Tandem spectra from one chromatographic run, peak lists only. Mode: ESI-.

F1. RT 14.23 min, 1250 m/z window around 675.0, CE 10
96.97; 114 | 99.93; 90 | 112.99; 237 | 119.00; 64 | 119.06; 145 | 130.97; 68 | 169.00; 601 | 174.96; 207 | 183.02; 1000 | 184.02; 176 | 185.02; 67 | 218.99; 187 | 242.95; 62 | 248.97; 95 | 297.16; 186 | 309.18; 200 | 311.18; 480 | 312.18; 101 | 325.19; 826 | 326.20; 168 | 327.19; 67 | 339.21; 426 | 340.21; 97 | 368.99; 800 | 369.99; 61 | 412.98; 125 | 480.97; 73 | 519.17; 67

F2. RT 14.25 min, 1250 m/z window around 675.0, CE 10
96.97; 106 | 99.93; 101 | 112.99; 241 | 119.06; 155 | 130.97; 67 | 169.00; 601 | 174.96; 207 | 183.02; 1000 | 184.02; 184 | 185.02; 75 | 197.03; 57 | 218.99; 195 | 242.95; 59 | 248.97; 103 | 297.16; 187 | 309.18; 184 | 311.18; 514 | 312.18; 100 | 325.19; 813 | 326.20; 179 | 327.19; 70 | 339.21; 419 | 340.21; 99 | 368.99; 811 | 369.99; 66 | 412.98; 130 | 480.97; 72 | 519.17; 66

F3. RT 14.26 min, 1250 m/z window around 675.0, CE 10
96.97; 98 | 99.93; 90 | 112.99; 234 | 119.06; 148 | 130.97; 64 | 169.00; 567 | 174.96; 199 | 180.98; 59 | 183.02; 1000 | 184.02; 181 | 185.02; 68 | 218.99; 178 | 248.97; 103 | 258.16; 95 | 297.16; 187 | 309.18; 168 | 311.18; 526 | 312.18; 109 | 325.19; 776 | 326.20; 172 | 327.19; 68 | 339.21; 411 | 340.21; 92 | 368.99; 752 | 369.99; 60 | 412.98; 125 | 480.97; 69 | 519.16; 60

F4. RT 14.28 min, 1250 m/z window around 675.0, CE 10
96.97; 99 | 99.93; 93 | 112.99; 239 | 119.06; 154 | 130.97; 70 | 169.00; 566 | 174.96; 207 | 183.02; 1000 | 184.02; 181 | 185.02; 72 | 218.99; 179 | 242.95; 63 | 248.97; 99 | 258.16; 87 | 297.16; 182 | 309.18; 165 | 311.18; 546 | 312.18; 121 | 325.20; 771 | 326.20; 177 | 327.19; 67 | 339.21; 403 | 340.21; 97 | 368.99; 747 | 369.99; 62 | 412.98; 120 | 480.97; 71 | 519.17; 63

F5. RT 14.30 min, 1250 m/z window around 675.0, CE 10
96.97; 94 | 99.93; 89 | 112.99; 227 | 119.06; 151 | 130.97; 68 | 169.00; 537 | 170.01; 56 | 174.96; 197 | 183.02; 1000 | 184.02; 178 | 185.02; 68 | 218.99; 171 | 242.95; 62 | 248.97; 99 | 297.16; 180 | 309.18; 148 | 311.18; 552 | 312.18; 113 | 325.19; 744 | 326.20; 167 | 327.19; 60 | 339.21; 393 | 340.21; 90 | 368.99; 724 | 369.99; 59 | 412.98; 116 | 480.97; 66 | 519.17; 57

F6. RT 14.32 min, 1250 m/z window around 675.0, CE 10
96.97; 92 | 99.93; 94 | 112.99; 239 | 119.06; 160 | 130.97; 70 | 169.00; 575 | 174.96; 193 | 183.02; 1000 | 184.02; 179 | 185.02; 65 | 218.99; 182 | 242.95; 59 | 248.97; 101 | 297.16; 176 | 309.18; 139 | 311.18; 616 | 312.18; 123 | 325.19; 734 | 326.20; 165 | 327.24; 90 | 339.21; 392 | 340.21; 89 | 368.99; 776 | 369.99; 60 | 412.98; 119 | 480.97; 67 | 519.17; 61 | 524.29; 131

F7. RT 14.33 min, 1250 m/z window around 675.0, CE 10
96.97; 95 | 99.93; 92 | 112.99; 232 | 119.06; 150 | 130.97; 64 | 169.00; 549 | 170.01; 59 | 174.96; 200 | 183.02; 1000 | 184.02; 179 | 185.02; 67 | 218.99; 179 | 248.97; 107 | 297.16; 177 | 309.18; 124 | 311.18; 620 | 312.18; 131 | 325.20; 714 | 326.20; 157 | 327.24; 115 | 339.21; 364 | 340.21; 87 | 368.99; 725 | 369.99; 59 | 412.98; 123 | 480.97; 63 | 524.29; 173 | 525.30; 59

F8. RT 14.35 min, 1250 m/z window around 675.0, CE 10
96.97; 89 | 99.93; 91 | 112.99; 272 | 119.06; 149 | 130.97; 68 | 169.00; 558 | 174.96; 200 | 180.98; 65 | 183.02; 1000 | 184.02; 174 | 185.02; 67 | 218.99; 180 | 242.95; 68 | 248.97; 119 | 279.24; 105 | 297.16; 186 | 309.18; 118 | 311.18; 665 | 312.18; 135 | 325.19; 722 | 326.20; 153 | 327.24; 69 | 339.21; 384 | 340.21; 83 | 368.99; 750 | 412.98; 127 | 480.97; 71 | 524.30; 109

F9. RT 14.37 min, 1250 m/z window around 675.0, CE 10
96.97; 86 | 99.93; 86 | 112.99; 266 | 119.06; 162 | 130.97; 65 | 169.00; 540 | 174.96; 204 | 180.98; 66 | 183.02; 1000 | 184.02; 169 | 185.02; 68 | 218.99; 166 | 248.97; 113 | 279.24; 120 | 297.16; 173 | 303.24; 169 | 309.18; 106 | 311.18; 684 | 312.18; 145 | 325.19; 693 | 326.20; 153 | 339.21; 369 | 340.21; 84 | 368.99; 733 | 412.98; 122 | 480.97; 67 | 500.29; 103 | 504.33; 62

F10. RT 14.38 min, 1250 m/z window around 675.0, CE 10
96.97; 68 | 99.93; 83 | 112.99; 250 | 119.06; 161 | 169.00; 522 | 174.96; 178 | 183.02; 1000 | 184.02; 164 | 185.02; 65 | 218.99; 164 | 248.97; 102 | 279.24; 148 | 297.16; 175 | 303.24; 559 | 304.25; 129 | 309.18; 107 | 311.18; 708 | 312.18; 145 | 325.19; 676 | 326.20; 148 | 339.21; 354 | 340.21; 82 | 368.99; 734 | 412.98; 132 | 480.97; 64 | 500.29; 419 | 501.30; 123 | 568.28; 119

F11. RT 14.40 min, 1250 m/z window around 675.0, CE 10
96.97; 79 | 99.93; 86 | 112.99; 243 | 119.06; 162 | 169.00; 539 | 174.96; 166 | 183.02; 1000 | 184.02; 177 | 185.02; 67 | 218.99; 177 | 248.97; 102 | 279.24; 235 | 297.16; 168 | 303.24; 740 | 304.25; 173 | 309.18; 98 | 311.18; 752 | 312.18; 161 | 325.19; 664 | 326.20; 145 | 339.21; 351 | 340.21; 82 | 368.99; 751 | 412.98; 133 | 476.29; 101 | 500.30; 605 | 501.30; 177 | 568.28; 174

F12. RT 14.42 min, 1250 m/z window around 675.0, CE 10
96.97; 74 | 99.93; 81 | 112.99; 231 | 119.06; 156 | 169.00; 515 | 174.96; 182 | 183.02; 1000 | 184.02; 170 | 185.02; 67 | 218.99; 168 | 248.97; 102 | 279.24; 194 | 297.16; 172 | 303.24; 419 | 304.25; 98 | 309.18; 88 | 311.18; 772 | 312.18; 165 | 325.19; 653 | 326.20; 146 | 339.21; 334 | 340.21; 80 | 368.99; 715 | 412.98; 124 | 476.29; 92 | 500.29; 361 | 501.30; 101 | 568.28; 104

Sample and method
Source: Homo sapiens
MS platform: Waters Xevo-G2-S
Study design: T cells from a healthy donor were either left untransduced or transduced with a PTPRD-based CAR, then expanded for 9 days. Intracellular metabolites were profiled by untargeted LC-MS to compare the metabolism of CAR T-cells with untransduced T-cells.
Material: T cells
Extract: 80% methanol
Medium: TexMACS with IL-7, IL-15 and 3% human serum
Clinical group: healthy donor
Genotype: untransduced (no CAR)
Data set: Metabolomic analysis of CAR T-cells and untransduced T-cells from healthy donor
Repository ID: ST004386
